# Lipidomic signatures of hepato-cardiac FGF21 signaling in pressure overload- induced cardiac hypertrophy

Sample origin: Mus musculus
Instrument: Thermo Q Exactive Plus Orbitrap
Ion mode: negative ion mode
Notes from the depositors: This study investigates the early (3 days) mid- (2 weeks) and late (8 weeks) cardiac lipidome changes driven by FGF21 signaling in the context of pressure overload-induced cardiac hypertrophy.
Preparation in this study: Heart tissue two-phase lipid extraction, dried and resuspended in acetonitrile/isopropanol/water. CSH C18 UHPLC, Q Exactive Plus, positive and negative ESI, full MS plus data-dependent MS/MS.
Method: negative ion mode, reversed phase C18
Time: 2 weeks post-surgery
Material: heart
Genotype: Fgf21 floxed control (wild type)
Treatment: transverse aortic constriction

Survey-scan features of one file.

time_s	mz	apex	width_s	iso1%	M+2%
590	451.039	8.4e4	27	-	-
590	315.008	8.0e4	20	-	-
590	227.973	7.1e4	5	-	-
590	289.012	7.0e4	32	-	-
590	413.026	6.6e4	10	-	-
590	980.525	2.4e5	19	-	-
590	792.578	2.0e5	9	44	-
590	156.894	1.0e5	17	-	-
590	623.034	7.0e4	25	-	-
591	764.553	1.1e5	8	-	-
591	533.043	7.9e4	29	-	-
591	161.893	7.4e4	24	-	-
591	232.984	6.9e4	12	-	-
591	627.046	6.6e4	17	-	-
592	214.993	1.2e5	30	-	-
592	847.583	1.0e5	15	-	-
592	479.034	9.1e4	40	-	-
592	152.996	8.5e4	2	-	-
592	397.031	7.9e4	33	-	-
592	353.025	7.8e4	30	-	-
592	345.018	7.4e4	13	-	-
592	397.011	6.9e4	17	-	-
592	319.039	6.5e4	8	-	-
592	820.565	2.0e5	13	-	-
592	162.892	1.6e5	19	-	-
592	160.891	1.3e5	14	-	-
592	187.977	1.3e5	17	-	-
592	437.023	1.0e5	31	-	-
592	772.578	1.0e5	13	-	-
592	252.991	6.8e4	51	-	-
593	898.581	1.8e5	17	-	-
593	784.551	9.2e4	17	39	-
593	202.939	8.6e4	21	-	-
593	257.005	8.1e4	32	-	-
593	363.010	7.8e4	30	-	-
593	547.058	7.4e4	23	-	-
593	307.002	7.2e4	20	-	-
593	575.053	7.1e4	27	-	-
593	264.991	7.0e4	62	-	-
593	725.044	6.7e4	12	-	-
593	822.561	6.6e4	13	-	-
593	946.576	6.5e4	7	-	-
594	944.570	2.7e5	15	-	-
594	816.451	1.3e5	21	-	-
594	387.027	1.1e5	30	-	-
594	159.893	1.0e5	20	-	-
594	543.047	9.4e4	30	-	-
594	245.004	8.3e4	4	-	-
594	164.894	7.8e4	15	-	-
594	279.007	7.2e4	19	-	-
594	190.887	6.7e4	22	-	-
594	853.644	1.1e5	8	67	-
594	305.004	6.5e4	13	-	-
595	159.978	1.3e5	31	-	-
595	351.009	1.2e5	29	-	-
595	899.583	9.2e4	19	-	-
595	212.997	7.2e4	5	-	-
595	276.992	6.6e4	29	-	-
596	978.524	2.5e5	18	-	-
596	719.534	1.4e5	11	-	-
596	686.514	1.0e5	11	-	-
596	419.033	9.0e4	28	-	-
596	369.036	8.5e4	25	-	-
596	795.575	8.2e4	12	-	-
596	679.059	7.8e4	31	-	-
596	726.535	7.8e4	6	-	-
596	162.998	7.5e4	27	-	-
596	183.006	6.8e4	33	-	-
596	800.561	1.2e5	11	-	-
596	981.526	1.0e5	18	-	-
596	305.023	1.0e5	28	-	-
596	455.015	9.9e4	29	-	-
596	615.046	9.3e4	9	-	-
596	389.006	7.5e4	23	-	-
596	864.456	7.0e4	10	-	-
596	287.013	6.9e4	17	-	-
597	561.037	8.7e4	31	-	-
597	417.018	8.1e4	31	-	-
597	353.005	7.7e4	26	-	-
597	154.991	6.7e4	32	-	-
598	794.573	1.6e5	11	-	-
598	319.003	9.9e4	23	-	-
598	308.998	9.4e4	28	-	-
598	268.986	9.1e4	16	-	-
598	395.016	8.1e4	59	-	-
598	207.004	7.1e4	50	-	-
598	507.028	7.1e4	34	-	-
598	786.545	6.7e4	12	67	-
598	401.042	6.7e4	18	-	-
598	224.998	6.6e4	17	-	-
598	754.540	1.4e5	12	48	-
598	469.030	1.1e5	23	-	-
598	186.998	8.9e4	33	-	-
598	817.454	8.2e4	19	-	-
598	801.566	7.0e4	14	-	-
598	449.007	6.9e4	21	-	-
599	355.020	1.4e5	32	-	-
599	341.858	1.1e5	9	-	-
599	273.017	1.1e5	29	-	-
599	859.619	9.1e4	11	-	-
599	509.025	7.4e4	33	-	-
599	391.003	7.4e4	27	-	-
599	453.019	7.2e4	42	-	-
599	503.016	7.1e4	52	-	-
600	865.453	2.2e5	12	-	-
600	241.010	1.7e5	21	-	-
600	339.009	1.1e5	36	-	-
600	321.018	7.5e4	29	-	-
600	284.997	6.6e4	36	-	-
600	373.011	1.2e5	27	-	-
600	340.860	7.9e4	13	-	-
601	291.007	1.4e5	29	-	-
601	248.999	7.4e4	32	-	-
601	320.998	6.8e4	32	-	-
601	297.017	6.7e4	11	-	-
602	804.557	2.7e5	12	63	-
602	342.856	1.6e5	9	-	-
602	226.994	1.3e5	16	-	-
602	209.004	9.4e4	27	-	-
602	511.040	8.0e4	62	-	-
602	445.012	7.8e4	21	-	-
602	608.527	1.3e5	9	-	-
602	429.037	8.5e4	33	-	-
602	281.006	7.6e4	28	-	-
602	267.006	7.4e4	27	-	-
602	527.015	7.1e4	26	-	-
602	238.995	6.8e4	30	-	-
602	255.006	6.6e4	14	-	-
603	341.004	1.3e5	25	-	-
603	491.034	7.0e4	28	-	-
603	271.001	6.6e4	21	-	-
603	571.042	6.5e4	10	-	-
604	212.997	9.3e4	9	-	-
604	1041.539	7.3e4	9	64	-
604	164.996	6.7e4	30	-	-
604	230.988	6.5e4	11	-	-
605	738.537	1.4e5	10	-	-
605	639.029	7.0e4	27	-	-
605	185.002	6.5e4	61	-	-
606	836.455	9.7e4	8	-	-
606	814.562	9.6e4	35	-	-
606	245.004	9.4e4	17	-	-
606	423.008	7.4e4	32	-	-
606	505.012	6.8e4	31	-	-
606	236.995	6.6e4	54	-	-
606	212.910	1.1e5	12	-	-
606	712.530	9.9e4	11	-	-
606	152.996	9.6e4	15	-	-
606	529.031	8.9e4	61	-	-
607	750.546	3.7e5	15	53	17
607	815.630	2.0e5	14	67	-
607	262.995	9.7e4	34	-	-
607	395.035	7.1e4	13	-	-
607	509.044	6.4e4	19	-	-
608	895.618	2.2e5	10	19	-
608	707.054	6.5e4	24	-	-
608	267.010	9.2e4	20	-	-
608	471.009	7.7e4	24	-	-
608	637.033	7.2e4	17	-	-
609	401.006	9.0e4	38	-	-
609	609.039	7.0e4	51	-	-
609	331.023	6.5e4	21	-	-
609	152.995	7.6e4	4	-	-
609	285.001	7.4e4	18	-	-
610	317.007	7.3e4	22	-	-
611	299.016	7.3e4	18	-	-
611	379.021	6.8e4	15	-	-
611	581.044	6.7e4	59	-	-
611	159.974	3.8e5	13	-	-
611	767.245	7.1e4	5	-	-
611	906.432	7.0e4	9	-	-
612	865.474	2.1e5	13	-	-
612	912.432	1.4e5	13	50	47
612	835.531	1.2e5	18	-	-
612	870.475	9.7e4	10	-	-
612	535.022	8.0e4	29	-	-
612	187.941	7.3e4	30	-	-
613	765.843	1.2e5	11	54	-
613	698.504	7.9e4	8	-	-
613	780.556	7.7e4	14	-	-
613	467.015	7.4e4	35	-	-
613	509.007	6.7e4	8	-	-
614	896.499	7.9e4	16	71	-
614	477.038	7.2e4	19	-	-
614	191.763	6.6e4	8	-	-
614	911.432	1.2e5	9	-	-
614	909.432	1.2e5	9	-	-
614	619.042	6.6e4	57	-	-
615	914.471	3.7e5	17	-	-
615	834.529	2.5e5	20	-	-
615	910.432	1.2e5	11	-	-
615	767.232	1.2e5	5	44	-
615	187.097	9.7e4	53	-	-
615	481.013	9.5e4	10	-	-
615	717.058	7.0e4	16	-	-
615	793.580	1.9e5	6	-	-
615	198.864	1.0e5	18	-	-
615	573.057	9.0e4	5	-	-
615	559.022	6.9e4	35	-	-
615	669.040	6.6e4	32	-	-
616	513.019	9.9e4	6	-	-
616	194.923	7.4e4	54	-	-
616	259.901	7.2e4	21	-	-
616	523.023	6.7e4	19	-	-
616	230.988	6.7e4	7	-	-
616	657.057	6.6e4	58	-	-
617	537.018	7.4e4	65	-	-
617	675.047	7.1e4	57	-	-
617	649.033	6.5e4	28	-	-
617	427.004	8.1e4	9	-	-
617	745.551	7.9e4	11	-	-
617	202.856	7.7e4	10	-	-
618	810.567	2.2e5	8	44	23
618	842.465	1.8e5	14	77	-
618	784.551	9.6e4	8	-	-
618	527.035	8.9e4	13	-	-
618	569.024	7.7e4	23	-	-
618	691.042	6.4e4	42	-	-
619	201.858	2.6e5	17	-	-
619	367.004	9.3e4	9	-	-
620	801.566	3.5e5	12	42	-
620	874.471	1.1e5	16	89	-
620	157.900	8.7e4	16	-	-
620	659.036	7.0e4	13	-	-
620	585.019	6.7e4	8	-	-
620	258.901	3.6e5	19	-	-
620	349.014	8.3e4	21	-	-
620	890.487	7.5e4	4	-	-
620	230.988	7.4e4	4	-	-
620	297.163	7.1e4	27	-	-
620	545.043	6.6e4	11	-	-
621	599.035	7.4e4	50	-	-
622	643.041	7.7e4	62	-	-
622	180.991	7.5e4	30	-	-
622	531.027	7.2e4	21	-	-
622	507.028	7.0e4	28	-	-
623	841.617	1.2e5	12	-	-
623	373.011	1.2e5	22	-	-
623	860.544	8.1e4	9	60	-
623	245.004	7.5e4	7	-	-
623	627.029	7.4e4	60	-	-
623	625.050	6.7e4	64	-	-
623	363.010	6.4e4	23	-	-
623	940.488	1.4e5	8	-	-
623	152.996	8.1e4	14	-	-
623	369.036	7.6e4	19	-	-
623	238.995	7.1e4	27	-	-
624	220.887	2.2e5	4	-	-
624	222.884	1.5e5	4	-	-
624	905.441	7.5e4	8	-	-
625	212.910	2.3e5	13	-	-
625	840.614	2.0e5	14	-	-
625	429.037	7.3e4	25	-	-
625	931.457	6.8e4	5	-	-
625	276.992	6.5e4	27	-	-
627	193.926	3.2e5	67	-	-
627	820.586	2.3e5	10	52	-
627	818.573	2.1e5	9	50	-
627	770.572	1.5e5	11	54	-
627	215.845	1.1e5	10	-	-
627	455.014	7.9e4	27	-	-
627	695.505	1.1e5	13	-	-
627	152.996	8.6e4	5	-	-
628	342.856	2.8e5	10	-	-
628	291.008	1.2e5	26	-	-
628	180.988	8.9e4	22	-	-
628	194.988	8.4e4	23	-	-
628	209.004	8.4e4	20	-	-
628	230.988	8.0e4	9	-	-
628	295.002	6.6e4	18	-	-
629	953.485	1.2e5	7	53	-
629	173.925	8.0e4	16	-	-
629	365.025	7.3e4	24	-	-
629	421.013	7.2e4	28	-	-
629	303.008	6.8e4	20	-	-
629	200.119	1.1e5	27	-	-
629	417.017	7.7e4	25	-	-
629	343.854	7.1e4	7	-	-
630	868.609	2.9e5	12	48	17
630	341.858	1.4e5	10	-	-
630	241.010	1.4e5	22	-	-
630	259.001	1.3e5	25	-	-
630	337.030	1.1e5	15	-	-
630	187.977	9.8e4	9	-	-
630	726.546	9.8e4	11	49	-
630	205.009	7.9e4	30	-	-
630	230.988	7.5e4	8	-	-
630	187.106	7.5e4	29	-	-
630	162.998	7.3e4	27	-	-
631	834.604	2.4e5	11	48	14
633	212.997	1.0e5	21	-	-
633	1029.539	8.7e4	8	-	-
633	881.441	7.0e4	6	-	-
634	883.618	1.9e5	14	-	-
634	176.997	7.6e4	18	-	-
634	242.989	6.7e4	12	-	-
634	665.045	6.7e4	30	-	-
634	323.014	1.2e5	22	-	-
634	841.645	8.4e4	12	-	-
634	477.038	6.5e4	4	-	-
635	712.530	3.7e5	11	59	11
636	890.471	2.5e5	12	-	-
636	383.016	1.1e5	20	-	-
636	171.019	8.5e4	107	-	-
636	245.004	8.0e4	13	-	-
636	204.989	7.8e4	30	-	-
636	427.021	7.4e4	178	-	-
636	443.017	6.5e4	20	-	-
636	152.996	9.7e4	7	-	-
636	539.035	8.5e4	12	-	-
636	559.041	8.2e4	22	-	-
636	515.052	7.2e4	26	-	-
636	221.004	6.7e4	25	-	-
637	820.601	3.0e5	18	15	-
637	305.023	9.0e4	22	-	-
637	641.045	8.1e4	41	-	-
638	333.019	9.4e4	26	-	-
638	413.026	8.5e4	46	-	-
638	445.012	7.0e4	26	-	-
638	715.042	6.9e4	27	-	-
638	171.006	6.8e4	10	-	-
639	840.471	2.0e5	11	-	-
639	495.029	7.2e4	73	-	-
639	810.528	1.6e5	13	-	-
639	557.026	6.8e4	68	-	-
640	838.597	3.1e5	15	54	-
640	653.045	7.4e4	14	-	-
640	449.007	6.6e4	16	-	-
641	433.012	9.5e4	23	-	-
641	152.995	8.7e4	6	-	-
641	841.474	1.1e5	11	-	-
642	321.018	7.9e4	26	-	-
642	331.023	7.4e4	11	-	-
642	230.988	6.5e4	6	-	-
643	621.038	7.6e4	30	-	-
643	888.431	7.5e4	10	-	-
643	850.470	3.7e5	11	-	-
643	869.483	1.0e5	11	-	-
643	525.019	7.3e4	34	-	-
643	299.016	7.3e4	10	-	-
643	747.519	7.2e4	7	-	-
643	567.028	6.8e4	117	-	-
643	173.081	6.7e4	34	-	-
644	613.517	8.9e4	10	-	-
644	1326.072	7.4e4	5	-	-
644	195.007	6.6e4	4	-	-
645	710.504	3.0e5	9	51	-
645	445.032	1.2e5	4	-	-
645	917.436	1.1e5	11	-	-
645	605.027	8.9e4	10	-	-
645	852.475	8.7e4	10	-	-
646	873.481	2.9e5	10	-	-
646	868.482	1.5e5	10	-	-
646	918.436	1.0e5	13	85	-
646	659.036	8.1e4	14	-	-
646	181.086	7.6e4	6	-	-
646	922.476	2.7e5	14	-	-
646	317.007	1.0e5	19	-	-
646	724.531	9.6e4	10	-	-
647	851.473	1.9e5	11	-	-
647	920.436	1.6e5	11	51	-
647	435.008	6.5e4	4	-	-
647	587.036	6.5e4	27	-	-
648	842.533	1.9e5	16	52	-
648	773.838	1.0e5	11	-	-
648	627.030	7.8e4	46	-	-
648	904.502	7.3e4	6	-	-
649	775.249	7.4e4	10	-	-
650	584.527	2.2e5	11	39	-
650	925.479	1.4e5	10	-	-
650	893.445	9.8e4	11	-	-
650	653.045	6.5e4	25	-	-
651	900.487	3.2e5	8	58	27
651	212.997	7.9e4	10	-	-
651	187.941	7.0e4	31	-	-
652	628.553	1.5e5	10	62	-
652	1245.707	1.5e5	12	110	55
652	431.016	8.5e4	59	-	-
653	581.527	3.0e5	65	47	-
653	161.912	8.1e4	11	-	-
653	397.011	6.5e4	39	-	-
653	1131.731	1.4e5	9	79	-
653	157.900	7.3e4	9	-	-
653	230.988	7.1e4	11	-	-
654	913.446	8.2e4	13	-	-
656	952.487	1.5e5	9	-	-
656	949.490	7.9e4	8	62	-
657	872.544	7.6e4	9	66	-
657	871.618	6.7e4	13	-	-
658	152.996	9.6e4	10	-	-
658	633.559	7.4e4	23	-	-
658	230.988	7.1e4	10	-	-
658	792.604	1.9e5	25	-	-
658	943.456	6.5e4	6	60	-
660	212.997	9.1e4	13	-	-
661	247.000	1.2e5	209	-	-
661	497.025	8.4e4	201	-	-
662	245.004	8.4e4	24	-	-
662	421.012	6.6e4	61	-	-
665	216.846	7.2e4	25	-	-
